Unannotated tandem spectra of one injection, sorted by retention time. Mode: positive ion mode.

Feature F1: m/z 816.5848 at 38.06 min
**33-100%** 798.7095
**8-33%** 184.0198, 392.3462, 631.7080, 657.7784, 675.6441, 780.7054, 782.7584, 784.6391
**0-8%** 341.3811, 425.3598, 548.3386, 575.4897, 639.6796, 716.6978, 755.6376, 757.6840, 764.7953

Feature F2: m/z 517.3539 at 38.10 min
**33-100%** 499.4983
**8-33%** 231.0155, 295.1186, 327.2906, 375.4128, 410.3396, 441.4804, 456.8701, 459.4319, 460.3992, 461.4188, 467.5161, 473.2922, 478.4171, 485.2504, 509.5014
**0-8%** 181.0228, 489.4613

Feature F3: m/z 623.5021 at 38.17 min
**33-100%** 337.3571
**8-33%** 339.3472, 565.5623, 571.6267, 605.5834
**0-8%** 145.0798, 157.1418, 171.1883, 182.9698, 199.2308, 203.2188, 213.1727, 343.3806, 511.4099, 525.5366, 535.1571, 563.5475, 567.3635

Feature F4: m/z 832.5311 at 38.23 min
**33-100%** 341.3341, 465.4533, 519.5122, 642.5436, 691.5853, 780.6953, 796.7263, 798.5984, 814.6237
**8-33%** 439.4372, 453.4420, 531.5593, 573.4918, 647.6642, 673.7068, 762.6496, 773.6766, 800.7417

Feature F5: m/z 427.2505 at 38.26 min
**33-100%** 427.2513
**8-33%** 179.0010, 194.9959, 197.0115, 210.9908, 229.0013, 247.0634, 263.0585, 265.0742, 279.0536, 279.0898, 281.0688
**0-8%** 180.9800, 196.9752, 213.0065, 261.0790, 297.0638, 347.1519

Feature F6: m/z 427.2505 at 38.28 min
**33-100%** 178.9597, 194.9404, 247.0409, 261.0721, 263.0680, 269.2111, 279.0570, 329.1561, 345.1607, 347.2803
**8-33%** 129.0386, 181.0137, 197.0607, 210.9880, 265.1507, 277.1073, 330.2280, 409.3975

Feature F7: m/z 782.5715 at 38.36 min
**33-100%** 183.9535, 723.5602
**8-33%** 641.5804, 764.6655
**0-8%** 392.3295, 599.5500, 722.6296, 763.8165

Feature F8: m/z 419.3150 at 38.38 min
**33-100%** 127.0655, 261.1176, 275.1491, 293.2145
**8-33%** 71.0555, 85.1073, 113.1261, 141.1306, 148.9455, 289.2090, 307.2011
**0-8%** 99.1286, 224.1670, 265.3288, 279.2324, 347.0984, 389.2036, 402.4459

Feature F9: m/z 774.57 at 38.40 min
**33-100%** 756.6960
**8-33%** 184.0231, 633.7318
**0-8%** 185.0434, 615.6431, 715.4904, 731.7654, 742.6913

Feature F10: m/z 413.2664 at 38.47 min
**33-100%** 301.2347, 395.4572
**8-33%** 302.3269, 313.3509, 353.3273, 405.0902
**0-8%** 164.9872, 200.1236, 209.1943, 231.2822, 233.1737, 257.2733, 278.3226, 299.3733, 335.3407, 355.3302, 396.6877, 403.9243

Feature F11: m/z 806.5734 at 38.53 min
**33-100%** 184.0488, 621.7252, 665.7040, 747.6567, 774.7640, 788.7246
**8-33%** 566.5356, 623.7952, 748.7078
**0-8%** 540.4731, 603.7014, 620.7099, 708.8075, 746.2383, 747.0419, 756.8261, 763.8022, 789.7866

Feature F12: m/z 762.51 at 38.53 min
**33-100%** 184.0731, 762.5059
**8-33%** 185.0767
**0-8%** 186.0778, 494.2297, 621.4868, 638.4828, 744.4944

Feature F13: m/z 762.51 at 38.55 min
**33-100%** 184.0318, 494.3309, 621.5665, 662.4833, 744.6129
**8-33%** 185.0392, 496.3644, 522.4374, 577.6418, 638.7395, 639.6248, 648.6080, 664.6190, 718.6456, 719.5731, 734.6964, 745.7364
**0-8%** 476.4170

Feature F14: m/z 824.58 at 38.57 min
**33-100%** 765.6318, 806.6693
**8-33%** 184.0295, 641.5583, 683.5483, 748.6604, 764.6150
**0-8%** 433.3661, 558.4838, 639.6672, 665.6801, 684.6146, 766.7059, 781.6057, 788.5912, 792.5587, 805.9941, 807.7461

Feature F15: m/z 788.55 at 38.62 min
**33-100%** 183.9724, 603.6449, 647.6069, 770.6693
**8-33%** 729.6957
**0-8%** 185.0253, 339.3195, 504.3268, 518.3610, 520.3131, 664.6822, 665.6233, 688.6865, 730.5597, 744.7345, 745.7341, 756.6041, 771.7108

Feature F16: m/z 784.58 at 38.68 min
**33-100%** 183.9510
**8-33%** 643.6237, 725.6404, 766.6461, 784.5880
**0-8%** 184.9227, 518.3994, 520.4366, 599.6152, 625.6461, 767.5189

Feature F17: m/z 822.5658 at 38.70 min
**33-100%** 763.5477
**8-33%** 184.0338, 639.6552, 804.6329
**0-8%** 637.5886, 663.6947, 681.6030, 764.4858, 779.5812

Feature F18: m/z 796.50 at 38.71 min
**33-100%** 184.0732
**8-33%** 613.4792, 778.5018
**0-8%** 185.0768, 337.2743, 339.2889, 340.1671, 341.3050, 358.2385, 439.3414, 457.2323, 458.2354, 459.2481, 512.2407, 612.4684, 655.4928, 698.5329, 737.4703

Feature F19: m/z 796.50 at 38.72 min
**33-100%** 778.6817
**8-33%** 184.0569, 655.6521, 698.6589, 737.6481
**0-8%** 376.3216, 439.3998, 457.3448, 458.4539, 459.3724, 460.3063, 512.4041, 530.3239, 613.5206, 696.4786, 736.7821, 760.5831, 779.7482

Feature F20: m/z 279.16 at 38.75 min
**33-100%** 149.0167, 167.0875, 205.1391, 261.2514
**0-8%** 109.1272, 122.9405, 155.0579, 167.8252, 203.1710, 204.0992, 206.0503, 219.2512, 243.2877, 262.0546

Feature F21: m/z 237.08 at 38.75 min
**33-100%** 116.9679, 195.0359
**8-33%** 237.0825
**0-8%** 134.9784

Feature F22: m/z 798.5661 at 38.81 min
**33-100%** 184.0213, 739.6553, 780.7155
**8-33%** 615.6403, 657.6650, 779.9061
**0-8%** 392.4095, 407.3810, 558.4975, 639.7892, 699.7261, 700.7791, 738.7040, 740.6514, 754.8363, 755.7868, 762.7286

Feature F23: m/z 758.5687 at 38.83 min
**33-100%** 183.9846
**8-33%** 518.3400, 617.5463, 740.6382
**0-8%** 496.5098, 699.6512

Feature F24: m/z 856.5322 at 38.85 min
**33-100%** 341.3776, 425.3801, 671.5969, 838.6094
**8-33%** 439.3915, 451.4905, 574.3109, 696.6449, 697.7031, 708.6894, 710.4877, 715.6781, 769.5657, 796.6241, 797.7079, 804.7413, 813.5487, 820.6536

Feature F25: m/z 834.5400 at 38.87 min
**33-100%** 341.3406, 520.5369, 521.5966, 575.5690, 643.6152, 644.6202, 649.6837, 674.5945, 688.6678, 693.7256, 775.7532, 816.7463
**8-33%** 184.1339, 343.3898, 519.5684, 547.6254, 557.4999, 747.6902

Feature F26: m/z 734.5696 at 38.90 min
**33-100%** 184.0128, 717.5891
**8-33%** 184.9925, 611.5839
**0-8%** 479.5192, 497.4749, 594.6069, 612.5998, 637.6984, 658.7436, 699.7684, 718.4933

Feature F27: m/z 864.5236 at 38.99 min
**33-100%** 184.0733, 439.3417
**8-33%** 341.3050, 395.3152, 681.5076
**0-8%** 96.9280, 123.1170, 151.1105, 173.0809, 267.2653, 310.3124, 378.2823, 456.4854, 485.3498, 496.2314, 641.7696, 719.4536, 827.1627

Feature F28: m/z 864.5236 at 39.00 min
**33-100%** 341.3738, 439.4330, 485.5591, 698.5492
**8-33%** 562.5673, 580.5637, 626.5537, 723.7567, 805.6968, 846.7434
**0-8%** 453.4340, 529.5656, 591.5941, 679.8161, 706.6595, 804.8409, 806.6244, 821.8739

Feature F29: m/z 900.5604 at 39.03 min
**33-100%** 813.7947, 815.6728, 840.8120, 882.6782
**8-33%** 616.3772, 641.7570, 691.2032, 715.7180, 748.1305, 771.6762, 776.5968, 780.7395, 816.5555, 821.2092, 842.0921, 854.8663, 864.6879, 883.4944

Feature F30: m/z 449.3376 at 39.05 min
**33-100%** 431.3503, 432.4180
**8-33%** 314.1899, 337.0579, 347.3885, 352.4041, 363.4042, 388.1716, 390.2381, 391.2878, 393.2706, 404.3139, 407.3954, 409.1074, 417.7147, 419.9588, 433.1217, 441.0149

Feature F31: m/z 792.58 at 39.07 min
**33-100%** 184.0127, 774.7116
**8-33%** 651.6776, 758.6945
**0-8%** 439.4793, 606.7120, 607.7239, 733.6664, 749.6552, 756.6850, 760.5961, 773.8712

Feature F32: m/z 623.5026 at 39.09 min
**33-100%** 91.0539, 93.0695, 95.0852, 105.0697, 109.1010, 119.0854, 133.1012, 337.2736, 623.5040
**8-33%** 107.0853, 117.0697, 121.1010, 123.1168, 131.0855, 135.1167, 147.1167, 161.1326, 203.1792

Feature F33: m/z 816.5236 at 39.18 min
**33-100%** 184.0260, 392.3350, 798.7396
**8-33%** 294.3643, 631.7413, 657.7417, 675.7064, 716.6938, 757.7307, 764.6910, 780.8266, 782.6813, 784.6493
**0-8%** 341.4024, 519.5544, 548.4250, 642.6451, 644.6786

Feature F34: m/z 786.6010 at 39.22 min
**33-100%** 183.9800, 768.5737
**8-33%** 601.6599, 645.6274
**0-8%** 185.0095, 502.3430, 518.3783, 520.4686, 627.7193, 662.5510, 663.7114, 688.7509, 727.6557, 743.8421, 750.7131

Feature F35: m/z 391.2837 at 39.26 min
**33-100%** 148.9805, 279.2242
**8-33%** 71.0290, 113.0329, 166.9764, 261.1467
**0-8%** 260.2468

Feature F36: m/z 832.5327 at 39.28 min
**33-100%** 341.3294, 519.5129, 531.5969, 642.5234, 647.6234, 691.6033, 814.5963
**8-33%** 453.4684, 545.5170, 555.5445, 573.5198, 654.5811, 672.5204, 673.6617, 686.5037, 696.6212, 773.7318, 800.7437

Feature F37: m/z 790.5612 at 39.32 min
**33-100%** 605.7122
**8-33%** 184.0028, 649.7692, 772.7414
**0-8%** 364.3881, 604.7337, 690.8376, 731.6973, 747.6588, 754.6523, 756.8276, 773.5803

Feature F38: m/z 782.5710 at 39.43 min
**33-100%** 184.0141, 542.4161, 641.6830, 723.6338, 764.6829
**8-33%** 599.7380
**0-8%** 544.5475, 597.7189, 722.5901, 739.6209, 746.6447

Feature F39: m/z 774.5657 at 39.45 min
**33-100%** 183.9787, 633.6279, 756.6851
**8-33%** 534.3593, 740.6934
**0-8%** 185.0637, 186.0276, 339.3513, 516.4097, 518.3454, 545.4059, 563.4281, 634.5749, 674.6953, 731.6703, 738.7511

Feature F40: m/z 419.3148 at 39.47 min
**33-100%** 127.0365, 275.1699, 293.1782
**8-33%** 113.1215, 148.9962, 261.1991, 289.1904, 401.4151
**0-8%** 167.0373, 274.3315, 279.2579, 307.2708, 321.2008, 333.2996, 363.3107, 380.3045, 383.3855, 402.4537

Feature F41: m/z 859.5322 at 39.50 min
**33-100%** 184.0733
**8-33%** 599.5034
**0-8%** 118.1267, 185.0776, 457.3930, 467.4638, 579.2468, 605.2419, 663.7704

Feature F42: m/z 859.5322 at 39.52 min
**33-100%** 599.5668
**8-33%** 674.6602, 723.7638, 799.7748, 825.7512, 841.7661, 842.6119
**0-8%** 184.0795, 341.3813, 342.6618, 564.7454, 618.5726, 684.9536, 718.7987, 719.5842, 772.6506, 817.5890, 823.6228

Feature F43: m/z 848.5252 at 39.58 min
**33-100%** 173.0808, 184.0731
**8-33%** 201.0756, 219.0862, 294.3162, 341.3040, 392.2923, 665.5104
**0-8%** 99.0436, 124.9999, 185.0766, 242.1324, 261.7207, 363.7979, 385.2421, 509.5011, 716.9222, 761.4595

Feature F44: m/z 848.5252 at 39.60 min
**33-100%** 392.3216, 789.6166, 830.6333
**8-33%** 564.3306, 663.7095, 682.5850, 707.6031, 761.6461
**0-8%** 183.9665, 342.1360, 439.4865, 546.4770, 562.5082, 610.4792, 623.6085, 690.6335, 788.9830, 831.5967

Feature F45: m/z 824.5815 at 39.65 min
**33-100%** 765.5914, 806.6454
**8-33%** 184.0844, 641.7089, 683.7375
**0-8%** 665.6612, 684.8008, 763.5036, 764.6058, 781.5013, 788.7085, 792.7011

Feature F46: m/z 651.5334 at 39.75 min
**33-100%** 341.3355
**8-33%** 157.1296, 169.0822, 171.0726, 184.0617, 185.0293, 199.1148, 211.1530, 267.2978, 307.2931, 367.2297, 591.5441, 593.5378, 595.4157, 633.7556
**0-8%** 227.1777, 395.4703, 617.0546

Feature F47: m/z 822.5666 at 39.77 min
**33-100%** 763.6925, 804.7034
**8-33%** 184.0545, 582.4804, 639.7682, 681.7719, 762.8087, 779.6927
**0-8%** 637.7708, 663.7461, 699.8057, 724.7656, 744.6545, 761.7188, 764.7338, 786.7461, 790.7578, 805.7436

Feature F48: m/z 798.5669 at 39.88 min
**33-100%** 184.0079, 657.6083, 739.6284, 780.6628
**0-8%** 389.3989, 392.4207, 407.3889, 530.4037, 558.4637, 578.5446, 615.5734, 639.6486, 699.6232, 737.5609, 738.7166, 740.6447, 754.7394, 762.6774

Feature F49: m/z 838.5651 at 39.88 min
**33-100%** 184.0732
**8-33%** 204.0394, 341.3043, 655.4908, 655.6237
**0-8%** 120.9658, 146.9815, 160.9969, 164.0089, 247.0338, 369.2770, 567.3942, 637.4765, 653.5515, 697.5028, 715.5375, 779.6152, 795.4762

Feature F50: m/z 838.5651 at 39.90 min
**33-100%** 653.7614, 779.7581, 795.5381, 820.6545
**8-33%** 652.7811, 697.5884, 715.7032, 777.7277, 778.6358, 780.7698, 796.7297, 806.7120
**0-8%** 341.3626, 655.6797, 669.6382, 698.6070, 802.6870, 821.8358

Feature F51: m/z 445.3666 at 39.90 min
**33-100%** 137.0598, 207.1381, 385.3466, 399.3622, 403.3568, 417.3734, 445.3671
**8-33%** 139.0752, 151.0752, 165.0910, 175.1119, 177.0907, 189.1273, 193.1225, 221.1537, 249.1845, 263.2007, 427.3575

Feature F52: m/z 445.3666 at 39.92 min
**33-100%** 385.4293, 417.4326, 427.4038
**8-33%** 249.1609, 263.2314, 291.2986, 305.2220, 319.2558, 333.3116, 347.3157, 361.3577, 375.3714, 389.3904, 399.4773, 429.1600
**0-8%** 231.1812, 277.2578, 428.4876

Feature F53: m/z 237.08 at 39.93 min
**33-100%** 116.9679, 195.0359
**8-33%** 134.9785
**0-8%** 152.9892

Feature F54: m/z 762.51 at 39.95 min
**33-100%** 184.0731, 762.5059
**8-33%** 185.0768, 494.2299
**0-8%** 186.0775, 476.2201, 744.4950

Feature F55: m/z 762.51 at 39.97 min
**33-100%** 183.9650, 399.2797, 494.3250, 744.6173
**8-33%** 185.0437, 476.3381, 621.5598, 638.6610, 662.6041, 734.7436, 745.6138
**0-8%** 404.3519, 470.3429, 496.4166, 577.6109, 664.6915, 718.6469, 719.6639

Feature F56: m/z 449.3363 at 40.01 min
**33-100%** 389.3788, 414.0471, 431.4854
**8-33%** 123.0553, 211.0991, 244.2135, 265.3073, 277.1669, 289.1996, 293.3410, 313.2194, 386.3459, 393.2084, 405.3333, 419.4877, 432.4144, 433.9163, 438.4798

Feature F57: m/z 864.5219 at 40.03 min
**33-100%** 341.3118, 439.4353, 485.4947, 511.3169, 698.4595, 805.6234, 846.6455
**8-33%** 461.3124, 465.4625, 562.5956, 580.4565, 599.5278, 626.5410, 640.5441, 679.6153, 706.4928, 723.7645, 847.5906

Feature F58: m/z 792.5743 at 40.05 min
**33-100%** 758.6888, 774.6755
**8-33%** 183.9666, 651.6929
**0-8%** 439.4837, 607.6641, 650.4427, 733.6006, 760.7488

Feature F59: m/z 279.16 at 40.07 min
**33-100%** 149.0259, 167.0248, 205.0373, 261.2594
**8-33%** 237.2154, 247.3129
**0-8%** 97.0714, 121.1265, 127.1225, 135.0191, 195.2137, 201.1077, 219.0288, 223.0248, 229.1882, 250.1290, 251.2265, 262.1891

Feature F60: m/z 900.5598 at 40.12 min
**33-100%** 840.7006, 857.9101, 882.6310, 883.7091
**8-33%** 606.0816, 715.6564, 780.7461, 782.8464, 800.7434, 810.6241, 813.7260, 815.7191, 820.8047, 828.0856, 839.6249, 841.8869, 854.8257, 864.8463

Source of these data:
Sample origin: Papio anubis
Instrument: LTQ Orbitrap Velos (Thermo Scientific)
Material: fetal cardiac tissue
Study: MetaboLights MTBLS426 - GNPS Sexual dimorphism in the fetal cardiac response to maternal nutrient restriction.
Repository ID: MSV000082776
